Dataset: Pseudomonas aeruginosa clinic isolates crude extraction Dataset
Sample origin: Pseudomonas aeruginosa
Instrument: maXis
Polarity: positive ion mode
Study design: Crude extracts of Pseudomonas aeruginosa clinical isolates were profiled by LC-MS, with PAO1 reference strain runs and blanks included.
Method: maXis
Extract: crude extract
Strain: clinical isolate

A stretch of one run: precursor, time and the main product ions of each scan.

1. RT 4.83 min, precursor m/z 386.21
363.19[171] 343.03[115] 261.07[105] 255.99[104] 245.01[104] 237.09[570]
219.33[101] 219.08[534] 201.07[634] 199.70[120] 199.06[124] 184.06[108]
183.06[1000] 159.10[122]

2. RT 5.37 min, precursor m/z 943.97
943.97[1000] 896.59[105] 884.59[141] 867.10[139] 842.58[116] 792.15[156]
774.73[110] 773.28[101] 735.14[137] 701.65[154] 651.72[137] 642.86[120]
421.29[148] 341.76[120]

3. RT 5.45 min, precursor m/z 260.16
260.16[846] 236.94[303] 234.94[425] 219.93[128] 218.93[281] 217.93[129]
216.92[151] 201.92[136] 200.92[187] 198.92[386] 188.06[215] 175.06[1000]
133.04[144] 116.93[129]

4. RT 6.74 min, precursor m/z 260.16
260.16[1000] 237.94[154] 236.94[330] 234.94[150] 200.92[440] 200.06[204]
198.92[251] 188.06[287] 176.07[185] 175.06[998] 162.06[133] 147.06[172]
134.94[135] 78.39[144]

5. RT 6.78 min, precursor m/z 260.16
260.16[1000] 254.95[156] 236.94[448] 234.94[156] 218.93[397] 217.92[148]
200.92[134] 198.91[244] 188.06[205] 186.05[236] 176.06[167] 175.06[551]
172.93[157] 147.06[134]

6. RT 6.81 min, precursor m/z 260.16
260.16[1000] 236.94[292] 234.94[277] 212.92[139] 200.92[232] 198.92[185]
189.07[125] 188.06[214] 186.05[227] 176.06[136] 175.06[760] 169.20[111]
147.06[131] 128.79[98]

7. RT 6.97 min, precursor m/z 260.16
260.16[1000] 252.94[184] 237.94[286] 236.94[180] 218.93[321] 216.94[229]
198.92[245] 190.08[173] 189.07[187] 188.06[250] 186.05[319] 175.06[964]
147.06[261] 134.05[186]

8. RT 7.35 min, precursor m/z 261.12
261.16[548] 261.12[290] 227.88[258] 218.93[328] 201.95[220] 200.92[360]
176.06[905] 175.06[1000] 163.04[232] 147.06[618] 146.06[239] 145.56[232]
134.94[328] 80.89[216]

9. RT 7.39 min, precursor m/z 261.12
261.16[156] 238.95[120] 236.94[225] 231.08[118] 218.93[284] 200.92[492]
199.90[148] 196.88[131] 189.07[122] 176.06[256] 175.06[1000] 162.05[177]
146.05[174] 85.12[125]

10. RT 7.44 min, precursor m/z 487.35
487.35[1000] 469.29[161] 438.17[126] 429.35[177] 428.84[236] 410.82[335]
398.81[126] 392.82[179] 342.84[146] 308.89[183] 304.88[155] 289.91[135]
288.87[126] 232.92[124]

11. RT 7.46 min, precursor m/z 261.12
236.94[147] 218.93[247] 216.93[111] 200.92[266] 189.08[168] 188.06[247]
176.06[342] 175.93[109] 175.06[1000] 162.37[106] 147.06[136] 133.70[113]
97.20[108] 68.77[111]

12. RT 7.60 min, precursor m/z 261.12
261.16[352] 250.87[131] 236.94[187] 230.93[178] 218.93[130] 208.89[116]
194.90[115] 188.10[113] 177.06[108] 176.06[160] 175.06[1000] 147.06[158]
146.05[150] 49.58[113]

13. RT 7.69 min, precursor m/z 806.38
806.38[1000] 768.66[99] 757.00[85] 723.70[86] 720.80[92] 714.69[86]
708.12[88] 700.26[110] 696.05[104] 692.64[146] 687.65[103] 661.43[85]
570.37[97] 459.32[106]

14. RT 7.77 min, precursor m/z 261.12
261.16[205] 261.13[231] 256.94[166] 237.95[184] 237.35[154] 236.94[415]
218.93[282] 201.92[156] 200.92[471] 176.06[200] 175.06[1000] 152.95[156]
147.06[392] 60.55[151]

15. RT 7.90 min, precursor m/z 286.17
286.17[542] 202.08[95] 201.07[152] 200.06[71] 198.08[66] 189.07[67]
188.07[347] 187.05[143] 186.05[1000] 184.07[77] 176.06[90] 175.06[731]
174.05[112] 146.05[224]

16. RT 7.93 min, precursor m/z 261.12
261.16[519] 261.13[186] 259.12[229] 248.94[195] 199.91[186] 188.06[476]
181.91[223] 177.07[216] 176.06[403] 175.06[1000] 158.06[192] 147.06[274]
135.32[204] 59.77[177]

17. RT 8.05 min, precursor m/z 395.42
395.42[1000] 395.19[119] 387.79[119] 354.89[117] 315.46[131] 260.90[146]
248.92[109] 231.92[131] 220.60[144] 217.81[138] 184.94[185] 166.06[111]
143.99[115] 63.00[109]

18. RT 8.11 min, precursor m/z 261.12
261.16[277] 236.94[258] 236.77[134] 223.12[140] 218.93[152] 212.92[212]
201.94[142] 200.92[218] 188.06[361] 185.90[136] 176.06[212] 175.06[1000]
147.06[134] 146.06[248]

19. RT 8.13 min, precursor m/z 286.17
286.17[520] 256.38[85] 202.08[102] 201.07[136] 200.06[111] 189.07[90]
188.07[266] 187.05[200] 186.05[1000] 176.06[98] 175.06[749] 174.05[198]
146.05[293] 114.59[73]

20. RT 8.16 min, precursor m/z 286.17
286.17[1000] 202.08[122] 200.07[143] 189.07[100] 188.07[453] 187.05[160]
186.05[956] 177.07[127] 175.06[875] 174.05[112] 147.06[95] 146.06[504]
132.04[104] 64.43[85]

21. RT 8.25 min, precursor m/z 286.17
286.17[739] 231.07[73] 202.08[178] 201.07[95] 200.06[93] 188.07[281]
187.06[155] 186.05[1000] 176.06[96] 175.06[765] 174.05[159] 147.06[107]
146.06[292] 77.01[73]

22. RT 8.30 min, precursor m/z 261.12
261.16[181] 228.28[126] 218.93[147] 199.91[206] 198.93[124] 188.06[217]
178.49[135] 176.90[147] 175.06[1000] 164.81[133] 158.05[124] 147.07[232]
70.65[135] 57.36[135]

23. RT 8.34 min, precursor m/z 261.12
247.12[137] 236.94[204] 202.08[130] 200.91[221] 200.11[178] 192.94[126]
190.07[154] 188.06[200] 182.11[161] 177.07[130] 176.06[406] 175.06[1000]
159.07[135] 146.06[145]

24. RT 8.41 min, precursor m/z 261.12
261.16[310] 243.85[139] 234.93[134] 186.05[204] 176.06[285] 175.06[1000]
150.73[126] 147.07[122] 144.91[128] 137.93[139] 129.56[122] 116.98[149]
94.73[126] 78.21[126]

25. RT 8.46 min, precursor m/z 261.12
261.16[360] 243.23[191] 236.90[211] 189.08[185] 188.06[228] 176.06[368]
175.06[1000] 166.35[169] 160.57[174] 156.91[166] 147.06[298] 143.67[191]
143.64[177] 66.38[163]

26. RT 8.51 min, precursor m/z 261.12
253.97[182] 199.91[185] 192.42[230] 189.06[182] 188.06[330] 176.06[203]
175.06[1000] 149.01[191] 147.07[218] 144.04[173] 112.99[173] 59.98[197]
51.67[191] 46.95[188]

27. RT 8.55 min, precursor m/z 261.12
261.17[398] 261.12[250] 248.13[179] 235.11[144] 207.04[128] 188.06[161]
175.06[1000] 164.92[122] 162.62[122] 142.00[128] 116.93[130] 112.19[122]
97.49[154] 56.54[128]

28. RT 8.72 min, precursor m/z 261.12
261.38[101] 261.16[187] 261.12[255] 259.09[104] 200.92[104] 188.06[257]
175.06[1000] 174.77[99] 165.20[130] 162.06[106] 126.55[102] 104.52[99]
104.05[107] 85.82[101]

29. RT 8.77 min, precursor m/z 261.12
248.12[84] 247.13[84] 247.11[80] 189.08[81] 188.07[207] 187.05[96]
176.06[92] 175.06[1000] 174.44[86] 146.05[78] 134.05[102] 130.06[81]
115.02[84] 103.05[78]

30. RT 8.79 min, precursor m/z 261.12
223.09[157] 203.08[149] 188.07[159] 186.93[144] 184.00[142] 176.06[204]
175.06[1000] 171.89[144] 157.10[164] 147.06[259] 129.05[154] 99.42[162]
93.05[144] 66.82[149]

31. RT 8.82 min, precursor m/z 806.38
806.38[1000] 803.25[153] 717.36[156] 712.76[197] 687.20[153] 664.74[176]
646.00[191] 641.80[150] 628.77[191] 601.16[153] 447.22[142] 332.94[145]
329.14[145] 285.09[159]

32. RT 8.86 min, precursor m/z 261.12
261.16[502] 248.12[430] 212.91[323] 201.92[300] 188.06[386] 186.83[278]
176.06[426] 175.06[1000] 162.02[368] 146.05[426] 118.07[291] 76.35[269]
73.69[269] 55.01[296]

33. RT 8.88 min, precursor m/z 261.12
261.19[163] 261.16[208] 245.11[139] 237.11[143] 214.64[146] 189.07[243]
175.06[1000] 174.05[163] 147.06[249] 128.05[128] 113.97[148] 112.03[159]
71.35[135] 46.32[141]

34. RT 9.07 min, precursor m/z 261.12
249.13[162] 225.87[170] 204.11[150] 188.06[299] 177.07[142] 175.18[152]
175.06[1000] 163.30[145] 147.06[409] 146.06[167] 144.08[170] 133.05[172]
105.91[170] 57.71[175]

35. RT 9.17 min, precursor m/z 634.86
634.75[148] 552.77[123] 528.80[123] 498.31[117] 482.78[111] 467.80[117]
390.84[172] 386.89[113] 296.88[107] 227.95[113] 226.94[1000] 166.45[113]
158.96[205] 120.55[125]

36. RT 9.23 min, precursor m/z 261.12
261.16[157] 247.12[111] 246.11[107] 244.10[165] 239.39[131] 200.13[109]
189.07[111] 188.07[107] 175.06[1000] 164.15[147] 147.06[221] 146.05[235]
91.99[135] 72.86[133]

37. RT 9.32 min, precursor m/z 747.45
747.45[1000] 747.08[70] 729.42[77] 695.44[80] 603.72[72] 588.26[76]
572.73[72] 568.28[68] 475.17[77] 439.83[69] 270.98[77] 226.95[168]
151.07[101] 120.53[78]

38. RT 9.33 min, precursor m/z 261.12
261.16[198] 261.12[230] 248.12[168] 236.85[118] 208.35[136] 207.10[134]
194.91[150] 188.06[188] 186.04[120] 175.06[1000] 160.61[118] 147.06[200]
146.06[136] 93.54[124]

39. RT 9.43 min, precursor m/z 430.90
431.22[111] 370.31[142] 349.85[140] 300.87[126] 274.89[111] 251.18[138]
226.95[396] 194.24[162] 158.96[1000] 90.97[336] 84.58[123] 82.13[152]
63.34[118] 60.96[128]

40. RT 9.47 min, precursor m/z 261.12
261.13[130] 248.13[145] 176.06[164] 175.06[1000] 174.01[107] 173.40[103]
153.57[105] 148.06[120] 147.06[191] 146.06[97] 134.70[116] 130.06[99]
60.48[116] 52.32[99]

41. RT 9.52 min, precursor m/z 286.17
286.17[767] 260.81[107] 219.97[104] 216.09[109] 202.08[168] 199.91[107]
188.06[436] 187.05[134] 186.05[863] 175.06[1000] 174.05[140] 162.06[104]
146.05[253] 97.18[132]

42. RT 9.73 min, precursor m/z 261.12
261.16[185] 261.12[425] 248.12[147] 188.06[257] 186.08[135] 175.06[1000]
172.73[150] 162.06[138] 134.12[140] 132.27[143] 130.06[135] 84.74[138]
55.55[154] 48.19[143]

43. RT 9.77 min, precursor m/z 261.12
261.12[334] 247.13[242] 245.12[211] 224.66[170] 221.10[162] 188.07[154]
176.06[224] 175.06[1000] 174.05[165] 147.06[180] 146.05[247] 119.95[167]
118.06[177] 60.50[149]

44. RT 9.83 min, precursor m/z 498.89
496.82[111] 467.80[97] 457.31[123] 344.85[95] 322.86[275] 279.59[115]
259.23[93] 226.94[774] 160.97[106] 159.96[93] 158.96[1000] 142.90[98]
117.76[102] 115.27[93]

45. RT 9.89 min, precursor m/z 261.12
261.16[626] 261.13[283] 247.13[135] 225.90[150] 203.09[133] 189.08[170]
175.06[1000] 172.07[133] 170.66[183] 167.51[158] 155.18[198] 147.06[173]
146.06[140] 62.83[130]

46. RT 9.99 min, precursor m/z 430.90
429.24[101] 301.89[94] 300.71[103] 226.94[283] 182.89[111] 163.24[120]
158.96[1000] 158.36[94] 142.99[111] 119.05[103] 103.36[105] 90.98[184]
69.61[105] 48.48[98]

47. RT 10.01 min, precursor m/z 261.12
261.15[405] 261.12[636] 239.01[252] 205.09[269] 201.13[260] 192.69[256]
189.08[281] 176.06[442] 175.06[1000] 147.06[310] 130.06[252] 126.38[256]
81.73[252] 67.41[244]

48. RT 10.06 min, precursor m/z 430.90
413.22[109] 282.86[120] 227.02[95] 226.95[327] 225.50[95] 184.89[143]
176.97[120] 158.96[1000] 114.30[99] 90.98[100] 59.82[127] 57.77[111]
49.81[106] 47.89[95]

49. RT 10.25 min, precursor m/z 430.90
431.27[93] 429.31[87] 300.89[60] 272.12[58] 226.94[323] 176.97[58]
159.96[92] 158.96[1000] 145.43[58] 120.80[61] 113.57[59] 97.51[62]
90.97[117] 69.38[59]

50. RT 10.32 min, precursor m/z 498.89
496.31[73] 322.86[100] 252.87[89] 227.95[103] 226.94[1000] 170.29[73]
159.96[104] 158.96[982] 156.93[73] 119.35[69] 102.48[70] 90.97[167]
61.21[81] 50.17[75]

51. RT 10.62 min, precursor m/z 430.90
429.31[154] 311.28[122] 285.20[82] 227.95[100] 227.84[81] 226.95[328]
158.96[1000] 156.98[81] 133.68[79] 111.42[79] 99.16[84] 78.97[82]
76.16[78] 50.07[112]

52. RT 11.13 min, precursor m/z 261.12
261.16[157] 261.13[272] 249.12[143] 248.12[155] 188.07[185] 176.06[152]
175.27[177] 175.06[1000] 146.06[149] 140.86[230] 126.47[163] 120.99[146]
68.78[155] 47.18[163]

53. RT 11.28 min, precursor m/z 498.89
496.33[107] 298.91[99] 226.94[853] 182.71[58] 158.96[1000] 149.44[64]
146.51[61] 123.92[58] 123.07[65] 109.39[68] 71.83[59] 71.13[68]
52.77[59] 46.93[64]

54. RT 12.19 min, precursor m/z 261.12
261.19[275] 261.12[821] 255.77[235] 248.12[339] 242.97[227] 235.12[255]
232.20[235] 212.00[307] 203.64[287] 177.07[211] 176.06[211] 175.06[1000]
128.91[319] 120.12[211]

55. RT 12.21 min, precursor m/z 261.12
261.12[1000] 259.14[255] 248.12[605] 247.13[325] 246.11[375] 245.11[280]
234.11[271] 230.09[255] 222.12[300] 217.08[243] 176.07[276] 175.06[786]
147.06[346] 95.48[284]

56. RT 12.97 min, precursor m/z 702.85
700.44[49] 430.90[82] 362.92[265] 294.93[98] 227.95[83] 226.95[1000]
158.96[113]

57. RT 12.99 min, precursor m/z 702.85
566.89[40] 430.90[92] 362.92[270] 294.93[223] 226.94[1000] 158.96[119]
